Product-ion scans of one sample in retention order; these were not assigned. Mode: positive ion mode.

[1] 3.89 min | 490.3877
100.1122, 35
273.1717, 120
295.2141, 29
312.3237, 999
314.1565, 33
331.2164, 126
407.2331, 23
407.2746, 260
407.3025, 34
490.3887, 46

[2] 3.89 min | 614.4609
133.0638, 31
159.0638, 191
177.0915, 250
261.1272, 37
273.1643, 117
299.1473, 43
312.3242, 999
313.2728, 78
327.1719, 76
331.2094, 90
335.1267, 37
381.3029, 173
407.2752, 463
407.3132, 43
407.3467, 36
415.2312, 29
425.3295, 31
439.3462, 85
441.3125, 64
467.3802, 56
473.2758, 28
483.3645, 102
483.3860, 51
490.3174, 62
490.3553, 27
490.3832, 69
490.4062, 54
501.3521, 58
501.3749, 32
518.2732, 62
518.3664, 67
518.4005, 79
518.4243, 37
518.4655, 34
579.3838, 37
614.4575, 772

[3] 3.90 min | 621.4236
59.0625, 240
159.0673, 34
177.0915, 149
205.0882, 13
245.1460, 23
273.1665, 35
301.1461, 16
312.3250, 295
331.1988, 16
331.2187, 25
335.1176, 15
336.1295, 25
341.1921, 31
343.1834, 15
363.2972, 14
381.2959, 94
407.2719, 83
407.2948, 31
407.3553, 34
415.2350, 31
439.3523, 23
441.3331, 14
453.3555, 23
467.3760, 42
483.3565, 51
490.3900, 32
490.4164, 20
518.1938, 24
518.3655, 52
518.4001, 22
518.4277, 20
614.3389, 13
614.4594, 495
614.5344, 19
614.5686, 21
621.4265, 999

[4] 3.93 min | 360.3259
88.1114, 28
105.0344, 23
145.0988, 22
163.0756, 960
163.1501, 21
215.1937, 20
220.1326, 29
221.1221, 31
232.9628, 25
239.2381, 46
265.2500, 35
271.1531, 220
271.2244, 85
271.2661, 43
276.1812, 23
293.2798, 41
294.1898, 40
294.2085, 72
301.1405, 164
311.1548, 60
311.2125, 81
311.2393, 24
311.2560, 24
311.2942, 254
343.1414, 29
343.1583, 23
343.1710, 26
360.3237, 999

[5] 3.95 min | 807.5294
163.0739, 26
184.0731, 106
219.1742, 214
251.0476, 50
271.2266, 25
301.1411, 999
302.1461, 922
311.2864, 66
360.1856, 38
360.3200, 185
360.3388, 44
360.3909, 22
363.1725, 23
363.3059, 36
380.2188, 34
380.2703, 96
380.2915, 29
380.3322, 50
399.3405, 30
413.2781, 31
414.2480, 31
415.2675, 64
416.2843, 25
417.3471, 49
429.3000, 85
437.2114, 25
443.2983, 25
563.3729, 625
580.2932, 307
580.3772, 149
580.4107, 350
580.4789, 71
580.5198, 195
580.5601, 96
807.5375, 940

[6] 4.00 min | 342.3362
57.0728, 28
121.1027, 20
135.1152, 67
139.1127, 31
149.1340, 35
153.1249, 25
163.1521, 21
167.1428, 26
212.2032, 24
226.2172, 27
241.2076, 32
301.1415, 442
303.3081, 101
307.3023, 43
321.3166, 127
325.3087, 144
338.2190, 40
338.3424, 999

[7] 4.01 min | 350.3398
139.1115, 40
151.1020, 41
163.1463, 25
181.1591, 23
185.1562, 22
199.1733, 21
213.1919, 27
219.2127, 44
223.2037, 22
240.2392, 30
241.2177, 23
254.2513, 24
256.2618, 34
279.2723, 31
289.2964, 29
301.1421, 578
303.3084, 118
307.3059, 63
321.3136, 143
325.3060, 135
325.3200, 111
333.3009, 27
338.2257, 53
338.3429, 999
342.1148, 37
342.3290, 32
342.3419, 34
342.3540, 23
342.3735, 37
350.3408, 426

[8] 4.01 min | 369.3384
59.0643, 73
85.0675, 48
88.1153, 30
89.1187, 21
151.1003, 34
163.1587, 22
177.1695, 32
205.2036, 33
219.2000, 21
237.2240, 25
256.2672, 25
301.1413, 506
303.3070, 45
307.3000, 53
321.3198, 98
324.3246, 39
325.3108, 212
333.2976, 26
338.2224, 30
338.2346, 34
338.2922, 31
338.3423, 999
342.1024, 27
342.3213, 46
342.3480, 22
342.3639, 26
342.4013, 22
350.2442, 55
350.2976, 31
350.3412, 812
352.2167, 29
352.2712, 42
369.3400, 156

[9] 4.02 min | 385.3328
59.0623, 208
135.1196, 36
213.1788, 37
247.2404, 34
289.2893, 44
301.1429, 583
302.1463, 31
303.1512, 56
303.3043, 100
321.3130, 84
324.3292, 111
325.3134, 275
337.3090, 69
338.2243, 54
338.3400, 999
342.1046, 44
342.3237, 42
342.3405, 107
350.2094, 68
350.2637, 41
350.3448, 618
367.3432, 60
368.2646, 60
368.2822, 78
368.3523, 56
368.3626, 34
369.1280, 64
369.1564, 38
369.1985, 41
369.2289, 70
369.2455, 84
369.2846, 243
369.3159, 39
369.3457, 285
369.3761, 90
369.4194, 114

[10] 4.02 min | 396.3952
59.0634, 896
101.0597, 109
159.0680, 37
301.1425, 331
303.1537, 45
303.3015, 47
321.3107, 45
321.3177, 107
324.3197, 61
324.3361, 85
325.3147, 132
326.3360, 43
338.3439, 526
342.3380, 63
350.3416, 531
352.2294, 44
361.2215, 34
364.3291, 34
367.3112, 36
367.3647, 34
368.2747, 160
368.3534, 122
369.1987, 57
369.2127, 82
369.2828, 34
369.3007, 41
369.3420, 299
369.3871, 34
369.4103, 34
385.1783, 150
385.2248, 142
385.2404, 60
385.2669, 59
385.3333, 999
385.3855, 65
396.3902, 188

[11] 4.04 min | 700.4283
219.1749, 576
242.1139, 43
297.2784, 99
404.2220, 34
430.3879, 999
482.2639, 39
580.5385, 352
659.2784, 26
678.4483, 217
695.3614, 168
695.4752, 480
695.5659, 33
700.4279, 665

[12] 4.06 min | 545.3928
59.0627, 35
119.0841, 19
149.0745, 37
155.0778, 24
155.1152, 25
170.0813, 30
198.9910, 50
203.1264, 23
231.1680, 19
266.1698, 25
267.1619, 38
289.1978, 20
303.2890, 624
311.1256, 18
338.3054, 62
347.2513, 29
387.3773, 24
399.3081, 24
405.3767, 134
415.3358, 249
423.2129, 23
423.2462, 20
423.3156, 51
423.3322, 25
423.3521, 50
423.3831, 117
438.8896, 26
440.2475, 33
440.2833, 241
440.3312, 537
440.3907, 62
440.4574, 34
440.4808, 33
510.3324, 25
527.3926, 178
545.3850, 999

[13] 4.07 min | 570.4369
119.0851, 23
133.0655, 50
177.0905, 349
303.2912, 120
338.2955, 24
338.3110, 31
371.2227, 83
387.3630, 22
405.3774, 59
414.2646, 20
415.3346, 204
423.3242, 35
423.3918, 21
440.2978, 110
440.3214, 25
440.3465, 97
440.3876, 28
440.4598, 26
489.4395, 22
527.3958, 68
528.4668, 26
543.6487, 21
545.1229, 28
545.2731, 44
545.3135, 125
545.3837, 999
545.4719, 60
553.3970, 40
553.4285, 37
553.4734, 23
570.4388, 872

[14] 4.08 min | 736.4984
59.0623, 29
177.0923, 365
184.0741, 56
303.2899, 65
338.3027, 23
371.2019, 49
371.2253, 46
379.2858, 26
391.2910, 57
413.2651, 99
415.3361, 112
423.2443, 39
440.2765, 68
440.3033, 42
440.3308, 74
440.3575, 67
443.3911, 24
527.3873, 52
527.4172, 35
535.4330, 27
545.2707, 52
545.3035, 83
545.3855, 601
545.4495, 91
545.4730, 41
545.5110, 35
552.4584, 44
553.3901, 59
570.0999, 28
570.2463, 51
570.3044, 49
570.3286, 98
570.3825, 267
570.4437, 999
570.5388, 44
736.5061, 514

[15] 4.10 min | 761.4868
179.1067, 41
219.1747, 802
688.3949, 37
744.4592, 105
761.4850, 999

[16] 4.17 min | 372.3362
55.0584, 46
57.0734, 105
58.0777, 25
59.0635, 225
60.0654, 26
71.0883, 100
72.0910, 32
88.1129, 36
101.0607, 117
102.0630, 38
111.0458, 210
112.0500, 88
129.0551, 999
130.0586, 430
133.0667, 34
147.0660, 975
148.0686, 415
241.1789, 256
242.1839, 467
259.1917, 494
260.1949, 804
283.2648, 100
287.2769, 46
295.3020, 61
305.2874, 57
312.3273, 184
319.3401, 28
323.2954, 194
337.3081, 103
337.3517, 121
354.2206, 25
354.3360, 39
355.1093, 775
355.2054, 54
355.2621, 32
355.3203, 591

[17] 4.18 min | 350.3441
157.1015, 21
256.2625, 26
282.2840, 27
301.1418, 999
301.2499, 57
303.3034, 33
321.3201, 72
338.2252, 53
338.3427, 460
350.3413, 295

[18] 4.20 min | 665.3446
119.0853, 73
133.0653, 48
174.1491, 69
237.1633, 52
259.1968, 42
297.2774, 173
301.1429, 69
338.3439, 38
350.3502, 31
371.3124, 151
430.3894, 999
665.3448, 67

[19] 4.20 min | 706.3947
88.1127, 54
133.0658, 60
174.1474, 30
237.1676, 83
259.1852, 34
279.1242, 20
297.2789, 185
301.1436, 55
338.3502, 26
371.3163, 122
388.3477, 22
411.1728, 36
413.3630, 21
430.3908, 999
458.3466, 31
458.4237, 29
545.2522, 22
665.3403, 110
665.3665, 61
665.4941, 46

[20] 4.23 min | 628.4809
59.0618, 15
119.0865, 67
133.0660, 32
133.0840, 11
133.1017, 14
135.0791, 26
177.0906, 354
189.1633, 14
238.1549, 19
281.1369, 15
301.1414, 8
302.1476, 7
331.2980, 24
335.2597, 7
350.3391, 45
355.2100, 20
414.2688, 9
415.2303, 52
439.3476, 11
453.3578, 29
477.3680, 10
481.3905, 24
485.3532, 9
568.2041, 9
593.4409, 8
611.3734, 9
611.4299, 349
611.4904, 9
628.4776, 999

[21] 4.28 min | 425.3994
59.0657, 114
88.1113, 29
133.1040, 34
149.0243, 136
231.1556, 30
275.1725, 39
284.2924, 39
284.2990, 30
299.1652, 27
309.2211, 24
324.3220, 28
325.3103, 115
326.3393, 999
351.3205, 22
352.2484, 29
364.3248, 22
365.2751, 30
365.3350, 22
365.3668, 37
369.1942, 30
369.2302, 60
369.3122, 41
369.3614, 30
382.2420, 99
382.2856, 46
382.3221, 23
382.3718, 46
383.3453, 99
383.3681, 38
400.3787, 621
400.4157, 39
419.2625, 52
419.2912, 70
419.3268, 172
419.3582, 36
419.3857, 40

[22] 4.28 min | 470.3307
59.0583, 53
117.0885, 41
147.0822, 38
149.0244, 122
157.1193, 71
226.0841, 38
231.1642, 48
231.2181, 67
247.1319, 69
275.1760, 52
284.2968, 48
309.2207, 77
325.3064, 68
326.3418, 999
326.3726, 85
365.3331, 36
382.1924, 37
382.2685, 123
382.2968, 49
382.3063, 37
382.3251, 47
383.3596, 135
384.1956, 37
400.3801, 630
407.3635, 76
419.2482, 77
419.2787, 51
419.3091, 183
419.3383, 51
419.3617, 116
425.2235, 103
425.2921, 184
425.3536, 168
425.3989, 65
453.3459, 80
453.3952, 67

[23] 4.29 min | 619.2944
59.0664, 70
149.0231, 69
247.1336, 52
284.2933, 111
301.1434, 57
309.2302, 229
325.3039, 89
326.3457, 999
351.3668, 62
365.3472, 71
369.1996, 111
369.3006, 127
382.2338, 48
382.3105, 121
383.3494, 97
400.2513, 107
400.3237, 66
400.3805, 689
419.2309, 51
419.3131, 216
419.3597, 67
419.3914, 67
425.2085, 102
425.2896, 144
425.3523, 118
425.3737, 204
435.4145, 52
453.3051, 245
453.4298, 53
470.2649, 89
470.3445, 196
470.3747, 107
470.4099, 259
589.2525, 60
589.3047, 140
619.2856, 737

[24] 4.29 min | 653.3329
59.0639, 111
284.2912, 30
301.1494, 38
325.3045, 78
326.3424, 395
326.3800, 42
365.2724, 52
369.3307, 31
382.2892, 42
383.1878, 28
391.0996, 29
400.3070, 43
400.3725, 181
400.4016, 58
401.2239, 29
419.1978, 30
419.2866, 30
419.3196, 141
425.2804, 82
425.3196, 37
425.4193, 30
426.3193, 30
435.3865, 30
447.1593, 34
447.1760, 38
453.2976, 108
470.3170, 39
470.3568, 78
470.4547, 70
589.2892, 96
619.2911, 568
619.3603, 45
619.4255, 80
619.4572, 90
619.4922, 90
653.3372, 999

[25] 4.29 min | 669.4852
59.0638, 82
326.3417, 286
353.1880, 38
369.1928, 22
369.2674, 41
382.3042, 79
391.0956, 50
400.2505, 63
400.3801, 193
419.2383, 35
421.3824, 30
425.3250, 53
425.4236, 36
447.1606, 36
447.1801, 43
453.2390, 24
453.3471, 31
470.3226, 37
470.3501, 37
470.4005, 25
473.2845, 25
589.2692, 31
619.2971, 362
619.3682, 41
619.4014, 100
619.4451, 75
619.4786, 100
619.5342, 21
652.5065, 22
653.3361, 999
653.4059, 74
653.5017, 28
653.5267, 40
669.4797, 208

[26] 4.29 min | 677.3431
59.0624, 112
309.2285, 60
323.1792, 38
326.3399, 246
353.1735, 56
369.2973, 33
382.2738, 33
391.3159, 50
400.2458, 30
400.3785, 165
400.4007, 75
419.3192, 100
425.2213, 35
425.2766, 44
425.3742, 61
447.1667, 121
470.2270, 83
470.3279, 110
579.5496, 41
589.2896, 62
610.4112, 84
617.4229, 42
619.2769, 42
619.3073, 221
619.3568, 74
619.4323, 84
632.4818, 43
653.2098, 32
653.3423, 999
653.3831, 179
653.4186, 81
653.4705, 32
653.5561, 65
669.4039, 175
669.4886, 649
669.5331, 192

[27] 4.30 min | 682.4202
88.1127, 53
119.0873, 193
133.0665, 149
237.1640, 92
279.1167, 48
325.3077, 52
326.3415, 179
391.1080, 79
400.3701, 58
400.3888, 74
413.2589, 50
441.1860, 113
470.3455, 103
531.2714, 136
545.2421, 48
589.2601, 50
619.2861, 329
619.3137, 157
619.4058, 80
641.2546, 52
653.3409, 999
653.4127, 85
653.4772, 137
665.3551, 144
669.3910, 75
669.4527, 155
669.4918, 350
669.5291, 165
669.5687, 64
677.3309, 105
677.3447, 52
677.3604, 264
677.4520, 91
677.4969, 482
677.5411, 100
682.4210, 108

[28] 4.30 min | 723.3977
59.0634, 42
301.1410, 352
400.3830, 22
413.2655, 999
447.1711, 21
619.2967, 31
641.2808, 21
653.3326, 88
653.3652, 44
665.3540, 37
669.5009, 56
677.3303, 34
677.3736, 24
677.5040, 93
682.4065, 26
682.4601, 65
691.2857, 33
691.4222, 221
691.4836, 25
723.4017, 208

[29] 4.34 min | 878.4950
443.3205, 28
577.3896, 262
594.4272, 280
693.4844, 985
878.4976, 999

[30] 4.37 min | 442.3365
59.0527, 36
88.1125, 23
117.0912, 23
137.0219, 22
155.0324, 38
175.1280, 27
233.1741, 28
312.3260, 862
321.2790, 26
350.2951, 39
350.3410, 999
353.1582, 42
353.1906, 65
353.2327, 32
353.2466, 26
353.2657, 110
353.3163, 32
353.3407, 80
353.3599, 39
407.2462, 37
407.3897, 38
425.2406, 24
425.3180, 201
425.3837, 21
425.4030, 20
442.3404, 129

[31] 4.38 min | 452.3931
59.0619, 57
60.0669, 40
133.0870, 86
175.1391, 61
233.1759, 37
239.1516, 181
312.3261, 994
327.2933, 51
341.3018, 36
347.3400, 52
350.1667, 37
350.2261, 37
350.2539, 42
350.3424, 999
353.1284, 44
353.1850, 64
353.2300, 71
353.2652, 149
353.3382, 106
360.3258, 34
384.3214, 50
389.3824, 52
407.2582, 64
407.2797, 57
407.3867, 57
407.4113, 40
425.3160, 497
425.3799, 95
425.4072, 105
435.3598, 79
435.3918, 65
442.2665, 49
442.3323, 825
442.3913, 61
442.4540, 89
452.3976, 343

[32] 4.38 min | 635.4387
59.0634, 71
239.1494, 421
245.1385, 160
253.2516, 78
312.3281, 999
350.3385, 841
350.3565, 240
353.1917, 175
353.2344, 89
353.2591, 127
353.3333, 77
353.3490, 96
360.3208, 200
371.3561, 107
407.2545, 83
407.3983, 60
417.3458, 255
424.3909, 101
425.3117, 422
425.3909, 203
425.4106, 118
435.3242, 64
435.3582, 314
435.3761, 180
442.2998, 381
442.3343, 857
442.3746, 97
452.1913, 91
452.2223, 65
452.2510, 65
452.2867, 91
452.3146, 144
452.3495, 113
452.3819, 634
452.4111, 379
635.4355, 751

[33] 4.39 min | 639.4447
203.1414, 34
219.1746, 875
239.1486, 141
301.1415, 999
302.1435, 638
312.3227, 325
350.3391, 457
353.3220, 46
360.3277, 82
361.3487, 45
389.3842, 33
417.3692, 48
425.3022, 82
425.3208, 105
425.3764, 41
425.4101, 53
435.3394, 31
435.3778, 113
442.2488, 52
442.2990, 48
442.3350, 264
442.3600, 40
442.3927, 41
452.2794, 31
452.3046, 94
452.3640, 153
452.3920, 276
452.4386, 38
604.5552, 36
622.3094, 145
622.4196, 192
635.3342, 40
635.3909, 112
635.4131, 88
635.4451, 696
635.5059, 186

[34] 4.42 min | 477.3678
59.0644, 125
133.0840, 25
149.0233, 21
174.1482, 74
239.2324, 30
301.1414, 184
302.1422, 42
311.2966, 140
315.2533, 26
343.3492, 29
367.2712, 213
367.3586, 144
376.2804, 52
382.3117, 36
383.1621, 38
383.2371, 25
383.3313, 693
383.3988, 23
384.2633, 28
384.2904, 48
384.3355, 418
384.4137, 23
391.3011, 30
394.2968, 159
409.3588, 23
427.3540, 45
427.3788, 152
436.3061, 301
442.3182, 25
444.2343, 31
444.3059, 28
444.4036, 999
444.4597, 26

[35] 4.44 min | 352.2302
74.0993, 999
87.0460, 33
115.0757, 37
191.1220, 99

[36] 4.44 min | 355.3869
69.0728, 24
83.0874, 26
97.1026, 25
121.1018, 25
135.1176, 34
149.1331, 29
163.1475, 20
303.3056, 112
321.3157, 210
338.3424, 999

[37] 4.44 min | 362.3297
149.1330, 23
303.3051, 119
321.3160, 172
338.3421, 999
362.3304, 150

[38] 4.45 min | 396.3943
59.0635, 999
303.3060, 48
321.3170, 62
338.3402, 463
362.3319, 92
376.2985, 38
396.3963, 130

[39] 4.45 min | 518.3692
159.0663, 96
261.2610, 27
267.2744, 20
268.2639, 54
303.3064, 130
303.3241, 21
321.3156, 194
327.2724, 26
338.3449, 999
341.3152, 46
360.3155, 56
360.3341, 72
362.3293, 216
376.2998, 109
381.2961, 80
394.3037, 24
396.2602, 88
396.2921, 21
396.3147, 39
396.3966, 463
518.3740, 24

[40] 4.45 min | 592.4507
159.0660, 79
198.9866, 31
265.2574, 12
296.3452, 17
303.2910, 12
303.3104, 51
309.2558, 16
321.3209, 105
338.3436, 506
341.3077, 23
360.3247, 125
362.3316, 115
362.3534, 15
376.2927, 70
376.3327, 20
379.3511, 10
381.3053, 71
394.2927, 18
396.2646, 40
396.3219, 25
396.3926, 197
441.3201, 26
518.2594, 15
518.3110, 143
518.3739, 69
518.4213, 36
592.4467, 999

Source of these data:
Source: Mus musculus
Material: retinal tissue
Time: 1 year old
Method: QTOF positive mode
Sex: male
Title: Metabolomics Workbench ST000681 - GNPS - Retinal tissue knockout to study efflux of cholesterol (AGCA1/G1 double KO - TY and LysM cre)
MassIVE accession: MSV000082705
